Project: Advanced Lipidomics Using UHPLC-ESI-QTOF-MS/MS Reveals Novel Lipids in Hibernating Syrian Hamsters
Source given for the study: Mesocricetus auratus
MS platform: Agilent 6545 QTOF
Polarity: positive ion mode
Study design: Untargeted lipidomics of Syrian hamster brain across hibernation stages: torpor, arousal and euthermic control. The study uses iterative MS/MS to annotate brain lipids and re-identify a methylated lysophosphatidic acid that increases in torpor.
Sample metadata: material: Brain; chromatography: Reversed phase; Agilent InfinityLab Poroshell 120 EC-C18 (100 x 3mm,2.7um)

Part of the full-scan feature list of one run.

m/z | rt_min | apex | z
256.977 | 14.35 | 4.3e2 | -
644.995 | 14.36 | 4.9e2 | -
128.126 | 14.37 | 5.3e2 | -
665.460 | 14.37 | 4.5e2 | -
541.451 | 14.37 | 4.3e2 | -
995.859 | 14.38 | 8.5e2 | 1
564.358 | 14.38 | 6.8e2 | -
607.018 | 14.38 | 4.3e2 | -
234.185 | 14.39 | 4.4e2 | -
150.113 | 14.40 | 5.2e2 | -
929.827 | 14.42 | 5.3e2 | -
562.992 | 14.43 | 8.2e2 | -
244.955 | 14.44 | 4.9e2 | -
537.394 | 14.44 | 4.8e2 | -
226.988 | 14.44 | 4.8e2 | -
283.175 | 14.45 | 1.0e3 | -
327.381 | 14.45 | 4.8e2 | -
421.362 | 14.46 | 5.3e2 | -
881.564 | 14.46 | 4.5e2 | -
425.367 | 14.49 | 5.5e2 | -
157.139 | 14.49 | 4.6e2 | -
239.020 | 14.49 | 4.3e2 | -
433.004 | 14.50 | 5.4e2 | -
463.316 | 14.50 | 4.4e2 | -
350.326 | 14.50 | 4.6e2 | -
312.362 | 14.51 | 4.4e2 | -
313.024 | 14.51 | 4.3e2 | -
784.980 | 14.52 | 4.6e2 | -
395.355 | 14.53 | 4.6e2 | -
449.394 | 14.53 | 4.3e2 | -
897.731 | 14.53 | 6.4e2 | -
294.206 | 14.54 | 4.2e2 | -
876.801 | 14.54 | 1.3e3 | -
557.446 | 14.54 | 5.0e2 | -
764.573 | 14.54 | 4.9e2 | -
456.285 | 14.54 | 4.6e2 | -
923.746 | 14.55 | 7.6e2 | -
907.772 | 14.56 | 7.6e2 | 1
327.381 | 14.56 | 4.5e2 | -
670.988 | 14.57 | 5.0e2 | -
285.335 | 14.57 | 4.4e2 | -
850.785 | 14.58 | 1.4e3 | -
902.816 | 14.58 | 1.3e3 | -
893.820 | 14.58 | 9.7e2 | -
924.750 | 14.58 | 5.0e2 | -
615.487 | 14.58 | 4.7e2 | -
855.740 | 14.58 | 6.5e2 | -
871.715 | 14.58 | 6.2e2 | 1
856.743 | 14.58 | 5.9e2 | -
641.590 | 14.58 | 5.4e2 | -
169.170 | 14.59 | 6.0e2 | -
230.248 | 14.59 | 4.4e2 | -
845.699 | 14.59 | 2.0e3 | -
151.096 | 14.60 | 5.5e2 | -
847.703 | 14.60 | 5.0e2 | -
242.006 | 14.60 | 4.4e2 | -
881.756 | 14.61 | 6.8e2 | -
829.725 | 14.61 | 1.7e3 | 1
826.776 | 14.61 | 9.4e2 | -
868.805 | 14.61 | 6.3e2 | -
846.703 | 14.62 | 1.2e3 | -
152.144 | 14.62 | 8.8e2 | -
445.381 | 14.62 | 4.7e2 | -
131.162 | 14.63 | 6.3e2 | -
421.362 | 14.63 | 4.3e2 | -
350.326 | 14.63 | 4.3e2 | -
601.474 | 14.63 | 4.3e2 | -
423.337 | 14.64 | 5.3e2 | -
311.007 | 14.64 | 4.7e2 | -
157.140 | 14.64 | 4.5e2 | -
537.395 | 14.65 | 4.6e2 | -
768.986 | 14.65 | 4.3e2 | -
182.165 | 14.67 | 6.5e2 | -
429.376 | 14.67 | 4.5e2 | -
142.141 | 14.67 | 6.1e2 | -
588.985 | 14.68 | 4.4e2 | -
118.123 | 14.68 | 5.8e2 | -
151.096 | 14.71 | 5.5e2 | -
400.342 | 14.71 | 5.3e2 | -
591.023 | 14.74 | 4.3e2 | -
112.095 | 14.75 | 8.4e2 | -
615.487 | 14.75 | 4.5e2 | -
339.001 | 14.76 | 6.3e2 | -
327.001 | 14.76 | 5.1e2 | -
131.162 | 14.76 | 4.7e2 | -
838.784 | 14.77 | 1.3e3 | -
185.014 | 14.79 | 1.3e3 | -
198.185 | 14.80 | 1.5e3 | -
157.140 | 14.80 | 4.5e2 | -
665.460 | 14.80 | 4.3e2 | -
172.115 | 14.81 | 4.3e2 | -
644.994 | 14.81 | 5.9e2 | -
702.535 | 14.81 | 5.0e2 | -
506.389 | 14.82 | 6.4e2 | -
244.954 | 14.82 | 4.7e2 | -
906.833 | 14.82 | 6.8e2 | -
405.368 | 14.84 | 4.8e2 | -
226.988 | 14.84 | 4.4e2 | -
285.030 | 14.85 | 4.6e2 | -
216.959 | 14.85 | 4.9e2 | -
905.828 | 14.86 | 7.9e2 | -
839.788 | 14.87 | 6.5e2 | -
377.329 | 14.87 | 6.1e2 | -
843.740 | 14.87 | 5.5e2 | 1
660.990 | 14.89 | 5.3e2 | -
226.990 | 14.89 | 4.4e2 | -
128.126 | 14.89 | 4.4e2 | -
880.815 | 14.90 | 1.9e3 | 1
184.170 | 14.90 | 1.7e3 | -
468.389 | 14.90 | 1.5e3 | -
859.714 | 14.90 | 5.8e2 | 1
351.001 | 14.90 | 5.7e2 | -
312.362 | 14.90 | 4.3e2 | -
479.405 | 14.91 | 4.8e2 | -
143.125 | 14.92 | 5.0e2 | -
198.993 | 14.92 | 5.1e2 | -
401.347 | 14.93 | 5.1e2 | -
768.985 | 14.93 | 4.6e2 | -
447.344 | 14.94 | 4.6e2 | -
196.181 | 14.95 | 5.0e2 | -
452.992 | 14.95 | 4.6e2 | -
131.162 | 14.95 | 5.8e2 | -
931.843 | 14.96 | 5.1e2 | 1
537.394 | 14.96 | 4.4e2 | -
456.285 | 14.96 | 4.4e2 | -
230.248 | 14.97 | 4.7e2 | -
453.398 | 14.98 | 5.7e2 | -
311.006 | 14.98 | 4.6e2 | -
267.017 | 14.99 | 5.2e2 | -
213.045 | 15.01 | 5.9e2 | -
163.968 | 15.01 | 5.2e2 | -
452.994 | 15.01 | 4.2e2 | -
391.351 | 15.04 | 7.7e2 | -
696.649 | 15.04 | 4.6e2 | -
171.157 | 15.04 | 1.1e3 | -
327.201 | 15.04 | 7.8e2 | -
124.112 | 15.05 | 1.9e3 | -
172.115 | 15.05 | 4.6e2 | -
256.998 | 15.05 | 8.7e2 | -
948.943 | 15.05 | 4.3e2 | -
575.470 | 15.06 | 5.1e2 | -
128.126 | 15.06 | 4.5e2 | -
400.344 | 15.07 | 4.6e2 | -
165.965 | 15.07 | 4.7e2 | -
605.455 | 15.09 | 4.7e2 | -
395.356 | 15.09 | 4.4e2 | -
202.216 | 15.10 | 4.3e2 | -
140.143 | 15.11 | 5.2e2 | -
285.030 | 15.13 | 4.9e2 | -
104.107 | 15.13 | 5.9e2 | -
557.446 | 15.13 | 5.4e2 | -
196.181 | 15.13 | 5.1e2 | -
702.536 | 15.14 | 5.4e2 | -
230.248 | 15.15 | 4.8e2 | -
128.126 | 15.16 | 5.5e2 | -
449.396 | 15.16 | 4.8e2 | -
234.185 | 15.18 | 4.6e2 | -
157.140 | 15.18 | 5.8e2 | -
242.284 | 15.18 | 4.5e2 | -
395.356 | 15.18 | 4.3e2 | -
118.123 | 15.19 | 4.8e2 | -
945.859 | 15.19 | 1.4e3 | -
325.227 | 15.19 | 4.4e2 | -
878.816 | 15.20 | 5.9e2 | -
445.381 | 15.20 | 4.5e2 | -
879.817 | 15.20 | 5.7e2 | -
172.115 | 15.20 | 4.5e2 | -
946.862 | 15.21 | 1.1e3 | 1
327.382 | 15.21 | 4.8e2 | -
463.316 | 15.22 | 5.5e2 | -
428.375 | 15.22 | 5.1e2 | -
904.833 | 15.23 | 5.3e2 | -
169.967 | 15.23 | 4.2e2 | -
919.843 | 15.23 | 1.7e3 | 1
131.162 | 15.23 | 5.4e2 | -
853.804 | 15.24 | 1.3e3 | 1
226.990 | 15.24 | 5.0e2 | -
873.730 | 15.25 | 1.3e3 | -
333.334 | 15.25 | 7.1e2 | -
350.326 | 15.25 | 5.7e2 | -
857.756 | 15.25 | 1.0e3 | 1
159.037 | 15.25 | 7.2e2 | -
311.007 | 15.25 | 4.8e2 | -
178.133 | 15.26 | 6.6e2 | -
874.733 | 15.28 | 5.8e2 | -
465.362 | 15.29 | 7.2e2 | -
768.986 | 15.30 | 4.6e2 | -
398.232 | 15.31 | 4.5e2 | -
164.922 | 15.31 | 4.3e2 | -
152.107 | 15.32 | 4.3e2 | -
169.965 | 15.33 | 4.5e2 | -
370.991 | 15.34 | 4.8e2 | -
696.650 | 15.34 | 4.3e2 | -
377.332 | 15.35 | 4.7e2 | -
421.360 | 15.35 | 4.5e2 | -
326.378 | 15.36 | 1.8e3 | -
285.335 | 15.36 | 4.3e2 | -
401.348 | 15.37 | 5.8e2 | -
167.154 | 15.38 | 8.2e2 | -
198.994 | 15.39 | 5.7e2 | -
388.317 | 15.39 | 4.7e2 | -
143.125 | 15.39 | 4.6e2 | -
104.107 | 15.41 | 4.5e2 | -
128.125 | 15.42 | 5.5e2 | -
557.446 | 15.42 | 5.5e2 | -
764.573 | 15.43 | 5.7e2 | -
429.377 | 15.43 | 4.5e2 | -
585.477 | 15.45 | 4.4e2 | -
421.004 | 15.46 | 8.7e2 | -
172.115 | 15.47 | 5.0e2 | -
452.993 | 15.47 | 4.8e2 | -
100.112 | 15.48 | 7.1e2 | -
377.328 | 15.49 | 5.6e2 | -
327.002 | 15.49 | 4.5e2 | -
522.596 | 15.49 | 4.3e2 | -
768.985 | 15.50 | 4.4e2 | -
615.486 | 15.51 | 4.8e2 | -
350.326 | 15.51 | 4.3e2 | -
644.995 | 15.52 | 6.0e2 | -
285.030 | 15.52 | 4.5e2 | -
702.535 | 15.53 | 4.8e2 | -
385.179 | 15.55 | 6.0e2 | -
227.000 | 15.56 | 4.7e2 | -
456.285 | 15.56 | 4.7e2 | -
157.140 | 15.57 | 5.0e2 | -
463.316 | 15.57 | 4.5e2 | -
907.843 | 15.59 | 9.9e2 | -
327.001 | 15.59 | 4.6e2 | -
866.814 | 15.59 | 4.3e2 | -
151.096 | 15.60 | 6.8e2 | -
421.362 | 15.60 | 5.1e2 | -
226.999 | 15.60 | 4.2e2 | -
641.590 | 15.61 | 5.7e2 | -
182.165 | 15.61 | 5.4e2 | -
294.206 | 15.62 | 4.5e2 | -
399.022 | 15.62 | 4.4e2 | -
172.115 | 15.62 | 4.3e2 | -
216.959 | 15.63 | 5.1e2 | -
702.535 | 15.63 | 5.1e2 | -
370.991 | 15.63 | 4.3e2 | -
400.342 | 15.64 | 4.3e2 | -
908.848 | 15.64 | 6.0e2 | -
196.180 | 15.64 | 5.3e2 | -
242.284 | 15.64 | 4.7e2 | -
100.076 | 15.66 | 7.5e2 | -
118.123 | 15.66 | 5.0e2 | -
515.006 | 15.67 | 5.0e2 | -
244.955 | 15.68 | 5.1e2 | -
142.140 | 15.68 | 5.5e2 | -
350.327 | 15.68 | 4.6e2 | -
178.134 | 15.69 | 4.7e2 | -
437.000 | 15.70 | 9.2e2 | -
513.419 | 15.71 | 5.5e2 | -
157.140 | 15.72 | 4.9e2 | -
881.564 | 15.72 | 4.4e2 | -
764.574 | 15.72 | 4.4e2 | -
131.162 | 15.73 | 5.6e2 | -
401.347 | 15.74 | 4.5e2 | -
665.460 | 15.74 | 4.3e2 | -
267.017 | 15.75 | 4.8e2 | -
311.006 | 15.76 | 4.5e2 | -
305.303 | 15.76 | 1.4e3 | -
541.450 | 15.76 | 4.5e2 | -
537.394 | 15.77 | 4.8e2 | -
588.985 | 15.77 | 4.3e2 | -
400.343 | 15.77 | 4.5e2 | -
239.149 | 15.79 | 1.6e3 | -
377.330 | 15.79 | 5.1e2 | -
572.452 | 15.81 | 5.2e2 | -
242.006 | 15.83 | 4.4e2 | -
143.125 | 15.83 | 4.5e2 | -
128.125 | 15.84 | 5.8e2 | -
452.994 | 15.84 | 4.4e2 | -
505.386 | 15.85 | 1.5e3 | -
371.162 | 15.85 | 7.4e2 | -
118.123 | 15.85 | 5.3e2 | -
453.399 | 15.86 | 5.5e2 | -
226.988 | 15.86 | 4.5e2 | -
601.472 | 15.86 | 4.3e2 | -
216.959 | 15.87 | 4.5e2 | -
234.186 | 15.87 | 4.4e2 | -
285.030 | 15.87 | 4.8e2 | -
285.335 | 15.87 | 4.8e2 | -
325.228 | 15.88 | 4.6e2 | -
163.968 | 15.90 | 5.9e2 | -
401.348 | 15.90 | 4.8e2 | -
497.425 | 15.92 | 6.3e2 | -
479.405 | 15.92 | 5.1e2 | -
198.993 | 15.93 | 4.3e2 | -
157.140 | 15.95 | 5.8e2 | -
294.206 | 15.95 | 4.8e2 | -
350.326 | 15.96 | 4.6e2 | -
948.880 | 15.96 | 7.0e2 | -
399.357 | 15.96 | 4.4e2 | -
128.126 | 15.97 | 4.7e2 | -
357.147 | 15.97 | 5.8e2 | -
140.144 | 15.97 | 4.3e2 | -
196.180 | 15.98 | 5.6e2 | -
143.125 | 15.99 | 5.6e2 | -
267.017 | 15.99 | 4.7e2 | -
463.317 | 16.00 | 4.6e2 | -
947.875 | 16.00 | 1.1e3 | -
311.006 | 16.00 | 5.2e2 | -
623.618 | 16.01 | 4.4e2 | -
241.040 | 16.01 | 1.2e3 | -
949.885 | 16.01 | 4.4e2 | -
906.848 | 16.02 | 4.4e2 | -
885.788 | 16.02 | 1.2e3 | 1
902.765 | 16.03 | 7.0e2 | 1
923.866 | 16.05 | 1.4e3 | -
901.761 | 16.06 | 1.0e3 | -
140.143 | 16.06 | 4.8e2 | -
388.317 | 16.07 | 4.8e2 | -
456.285 | 16.07 | 4.7e2 | -
445.381 | 16.09 | 5.1e2 | -
198.993 | 16.11 | 4.5e2 | -
405.368 | 16.11 | 4.3e2 | -
151.096 | 16.12 | 5.8e2 | -
242.007 | 16.12 | 4.5e2 | -
572.991 | 16.12 | 5.2e2 | -
881.565 | 16.12 | 4.3e2 | -
285.030 | 16.14 | 4.7e2 | -
128.125 | 16.15 | 6.3e2 | -
431.392 | 16.16 | 6.9e2 | -
118.123 | 16.17 | 4.9e2 | -
764.574 | 16.17 | 4.4e2 | -
443.346 | 16.17 | 4.3e2 | -
300.202 | 16.17 | 8.1e2 | -
202.217 | 16.17 | 4.5e2 | -
590.464 | 16.19 | 4.4e2 | -
520.333 | 16.20 | 7.4e2 | -
216.959 | 16.20 | 5.4e2 | -
198.993 | 16.20 | 4.8e2 | -
327.381 | 16.20 | 4.6e2 | -
607.018 | 16.20 | 4.5e2 | -
570.457 | 16.21 | 1.4e3 | -
157.140 | 16.22 | 6.3e2 | -
100.112 | 16.22 | 5.7e2 | -
601.473 | 16.22 | 4.5e2 | -
150.112 | 16.23 | 5.7e2 | -
178.134 | 16.23 | 4.5e2 | -
164.921 | 16.24 | 4.6e2 | -
401.347 | 16.24 | 5.0e2 | -
239.022 | 16.24 | 4.5e2 | -
575.028 | 16.24 | 4.3e2 | -
157.170 | 16.25 | 8.4e2 | -
429.377 | 16.25 | 5.4e2 | -
230.248 | 16.25 | 4.9e2 | -
395.305 | 16.27 | 5.1e2 | -
465.029 | 16.27 | 4.6e2 | -
665.459 | 16.28 | 4.4e2 | -
169.966 | 16.28 | 4.4e2 | -
216.959 | 16.29 | 4.7e2 | -
128.126 | 16.31 | 6.6e2 | -
688.520 | 16.32 | 4.7e2 | -
104.107 | 16.33 | 6.2e2 | -
936.879 | 16.33 | 4.9e2 | -
285.335 | 16.34 | 5.0e2 | -
172.115 | 16.35 | 4.4e2 | -
672.526 | 16.35 | 4.4e2 | -
428.375 | 16.35 | 4.2e2 | -
226.989 | 16.36 | 4.4e2 | -
881.564 | 16.36 | 4.5e2 | -
311.007 | 16.36 | 4.3e2 | -
107.967 | 16.37 | 5.0e2 | -
445.381 | 16.38 | 5.1e2 | -
768.986 | 16.38 | 4.7e2 | -
294.206 | 16.38 | 4.4e2 | -
100.076 | 16.39 | 5.6e2 | -
453.398 | 16.40 | 5.6e2 | -
234.185 | 16.41 | 5.4e2 | -
312.363 | 16.41 | 4.9e2 | -
615.486 | 16.42 | 5.9e2 | -
150.112 | 16.43 | 4.7e2 | -
588.985 | 16.43 | 4.5e2 | -
178.133 | 16.43 | 4.5e2 | -
350.326 | 16.44 | 6.7e2 | -
935.874 | 16.44 | 7.7e2 | -
388.317 | 16.47 | 4.6e2 | -
128.126 | 16.48 | 6.6e2 | -
313.023 | 16.48 | 4.6e2 | -
131.162 | 16.48 | 5.1e2 | -
157.140 | 16.51 | 5.8e2 | -
605.455 | 16.51 | 4.3e2 | -
588.984 | 16.51 | 5.3e2 | -
479.405 | 16.51 | 5.1e2 | -
110.084 | 16.51 | 5.0e2 | -
405.368 | 16.52 | 5.0e2 | -
590.463 | 16.52 | 4.7e2 | -
196.181 | 16.55 | 4.9e2 | -
242.284 | 16.55 | 4.4e2 | -
242.007 | 16.56 | 4.8e2 | -
164.921 | 16.56 | 4.7e2 | -
150.113 | 16.56 | 4.5e2 | -
104.107 | 16.57 | 4.6e2 | -
370.991 | 16.58 | 5.0e2 | -
256.977 | 16.58 | 4.4e2 | -
388.394 | 16.59 | 1.1e3 | -
226.989 | 16.59 | 5.1e2 | -
537.395 | 16.60 | 4.5e2 | -
